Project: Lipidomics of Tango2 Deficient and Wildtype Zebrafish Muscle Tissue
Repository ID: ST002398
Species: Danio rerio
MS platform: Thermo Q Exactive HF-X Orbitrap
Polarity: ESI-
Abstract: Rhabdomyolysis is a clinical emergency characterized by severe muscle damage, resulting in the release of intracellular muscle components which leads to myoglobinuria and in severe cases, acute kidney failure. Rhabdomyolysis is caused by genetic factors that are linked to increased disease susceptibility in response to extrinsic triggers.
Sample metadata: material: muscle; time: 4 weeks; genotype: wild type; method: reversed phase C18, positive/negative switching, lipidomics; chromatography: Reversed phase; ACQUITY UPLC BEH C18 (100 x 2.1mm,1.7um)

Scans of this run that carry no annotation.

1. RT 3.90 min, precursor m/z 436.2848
<masses>78.9581 99.9246 140.0112 152.9955 158.8462 158.9507 160.8411 196.0379 239.2381 375.2308 436.2839</masses>
<heights>0.803 0.050 0.512 0.062 1.000 0.055 0.054 0.717 0.491 0.100 0.859</heights>

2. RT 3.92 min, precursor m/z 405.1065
<masses>125.8725 126.8803 127.8708 128.8770 157.8631 279.2329 385.0092 405.1062</masses>
<heights>0.225 0.574 0.031 0.071 0.039 0.025 0.047 1.000</heights>

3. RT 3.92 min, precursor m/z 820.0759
<masses>60.9189 98.0705 701.6096 820.0762</masses>
<heights>0.440 0.199 0.219 1.000</heights>

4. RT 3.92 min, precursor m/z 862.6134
<masses>118.0758 213.0147 660.2538 752.6028 813.4014</masses>
<heights>0.380 1.000 0.372 0.353 0.391</heights>

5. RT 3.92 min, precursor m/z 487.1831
<masses>73.0397 85.0398 90.0107 162.8391 173.0589 219.0425 219.0956 231.0070 231.1293 259.1070 288.2928 289.2975 290.2997 407.0049 426.9889 487.1823</masses>
<heights>0.698 0.063 0.044 0.043 0.109 0.057 0.220 0.041 0.051 1.000 0.063 0.155 0.110 0.058 0.058 0.631</heights>

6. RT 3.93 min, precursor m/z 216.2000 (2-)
<masses>125.8725 126.8809 145.0264 157.8626 172.9928</masses>
<heights>1.000 0.079 0.060 0.247 0.147</heights>

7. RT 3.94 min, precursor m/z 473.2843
<masses>103.9185 125.8724 205.1598 452.9784 457.2527 473.2834</masses>
<heights>0.011 0.016 0.045 0.015 0.027 1.000</heights>

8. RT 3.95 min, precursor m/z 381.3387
<masses>61.9283 74.9977 96.9591 127.8694 154.0526 208.0760 219.0977 240.0655 300.9924 301.6994 320.9931 340.9815 360.9940 362.0072 381.3383</masses>
<heights>0.011 0.009 0.089 0.014 0.037 0.042 0.036 0.040 0.012 0.012 0.014 0.056 0.039 0.014 1.000</heights>

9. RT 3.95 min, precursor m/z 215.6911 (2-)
<masses>125.8724 126.8799 157.8626 166.9924 170.8708 194.9875 218.9558</masses>
<heights>1.000 0.082 0.303 0.049 0.047 0.084 0.057</heights>

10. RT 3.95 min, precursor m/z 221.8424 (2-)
<masses>162.8386 176.8364 203.8318 204.8830 221.8425</masses>
<heights>0.287 0.014 0.030 0.012 1.000</heights>

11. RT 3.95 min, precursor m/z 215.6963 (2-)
<masses>125.8725 126.8804 157.8625 166.9923 194.9875 219.0994</masses>
<heights>1.000 0.075 0.293 0.051 0.089 0.071</heights>

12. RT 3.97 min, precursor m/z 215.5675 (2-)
<masses>125.8724 126.8801 157.8623 166.9921 182.8594 194.9873 195.0065</masses>
<heights>1.000 0.070 0.277 0.071 0.070 0.095 0.041</heights>

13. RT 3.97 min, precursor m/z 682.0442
<masses>60.9173 78.9580 126.8802 143.0107 213.0138 220.0616 229.0114 239.0086 403.0949 405.0887 453.0334 650.0486 682.0437</masses>
<heights>0.101 0.164 0.049 0.171 0.319 0.045 0.065 0.049 0.050 0.142 1.000 0.091 0.421</heights>

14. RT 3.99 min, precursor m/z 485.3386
<masses>196.0377 288.2931</masses>
<heights>0.097 1.000</heights>

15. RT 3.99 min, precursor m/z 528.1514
<masses>125.8724 126.8803 141.8675 155.8830 157.8624 168.8910 219.1149 455.1216</masses>
<heights>0.631 0.364 0.114 0.074 0.140 0.087 0.056 1.000</heights>

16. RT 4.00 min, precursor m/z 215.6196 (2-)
<masses>125.8724 126.8802 157.8626 166.9923 170.8708 182.8594 194.9875</masses>
<heights>1.000 0.070 0.293 0.072 0.044 0.054 0.096</heights>

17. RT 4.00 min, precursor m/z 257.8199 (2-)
<masses>219.8455 221.8425</masses>
<heights>0.474 1.000</heights>

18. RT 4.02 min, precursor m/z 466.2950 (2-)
<masses>78.9581 125.8723 164.8359 168.0425 196.0382 219.0166 269.2491 377.2485 393.1062</masses>
<heights>0.334 0.085 0.062 0.117 0.096 0.045 1.000 0.084 0.167</heights>

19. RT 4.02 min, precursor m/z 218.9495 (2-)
<masses>60.9196 129.8668 132.9901 160.8416 170.9871 174.9894 175.0370 178.9926 184.8762 190.9922 198.9827 198.9991 201.8348</masses>
<heights>0.069 0.058 0.049 1.000 0.071 0.219 0.060 0.138 0.050 0.078 0.149 0.164 0.113</heights>

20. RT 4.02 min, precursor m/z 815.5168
<masses>60.9156 60.9186 63.0120 123.0622 145.8190 231.8427 257.2287 301.2167 701.4115 815.5161</masses>
<heights>0.221 0.404 0.180 0.181 0.186 0.189 0.192 0.813 0.379 1.000</heights>

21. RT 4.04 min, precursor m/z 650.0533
<masses>60.9210 213.0145 301.7059 435.0242 436.0246 595.5001 650.0511</masses>
<heights>0.130 0.140 0.086 0.108 0.077 0.049 1.000</heights>

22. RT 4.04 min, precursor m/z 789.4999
<masses>215.9848 275.2018 279.1991 513.2924 789.4988</masses>
<heights>1.000 0.804 0.099 0.185 0.607</heights>

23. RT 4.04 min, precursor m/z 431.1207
<masses>78.9581 125.0960 125.8724 126.8802 127.8700 128.8772 143.0497 163.0170 173.0578 187.0970 199.0375 215.2318 215.2575 231.0108 231.0750 390.9911 411.0033 431.1251</masses>
<heights>0.072 0.055 0.182 0.429 0.066 0.045 0.072 0.041 0.443 0.065 0.611 0.094 0.461 0.041 1.000 0.126 0.199 0.853</heights>

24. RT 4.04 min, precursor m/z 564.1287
<masses>62.0151 125.8725 126.8806 141.8674 155.8833 157.8623 159.8785 215.2266 215.2533 284.1376 455.1225 471.2393 507.2108 528.1579</masses>
<heights>0.052 0.556 0.193 0.116 0.075 0.107 0.061 0.308 0.451 0.055 1.000 0.077 0.119 0.067</heights>

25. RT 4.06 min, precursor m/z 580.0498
<masses>119.8445 145.1530 295.2638 335.7166 356.3073 367.0359 388.6748 457.8294 491.0469 555.4085 559.0356 560.0450 580.0501</masses>
<heights>0.009 0.011 0.012 0.010 0.010 0.093 0.008 0.008 0.020 0.009 0.018 0.017 1.000</heights>

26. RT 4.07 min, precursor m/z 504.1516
<masses>125.8724 126.8803 127.8694 141.8676 155.8834 157.8624 168.8917 215.7642 307.2650 431.1220</masses>
<heights>0.499 0.243 0.071 0.109 0.057 0.120 0.097 0.263 0.061 1.000</heights>

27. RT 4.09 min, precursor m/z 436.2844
<masses>60.9216 78.9581 122.0004 140.0112 152.9949 158.8462 196.0379 237.2215 239.2383 375.2304 436.2842</masses>
<heights>0.049 0.799 0.033 0.554 0.071 0.481 0.744 0.033 0.530 0.096 1.000</heights>

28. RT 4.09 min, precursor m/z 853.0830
<masses>60.5681 68.5783 82.4571 84.3308 112.3172 156.6696 219.1083 272.8395 853.0918</masses>
<heights>0.264 0.203 0.184 0.283 0.235 0.208 0.801 0.247 1.000</heights>

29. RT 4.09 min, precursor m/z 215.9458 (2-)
<masses>125.8724 126.8804 157.8625 172.9933</masses>
<heights>1.000 0.072 0.297 0.054</heights>

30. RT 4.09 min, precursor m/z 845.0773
<masses>171.9122 214.2472 219.0988 226.7528 251.8013 845.0779</masses>
<heights>0.197 0.192 1.000 0.226 0.213 0.566</heights>
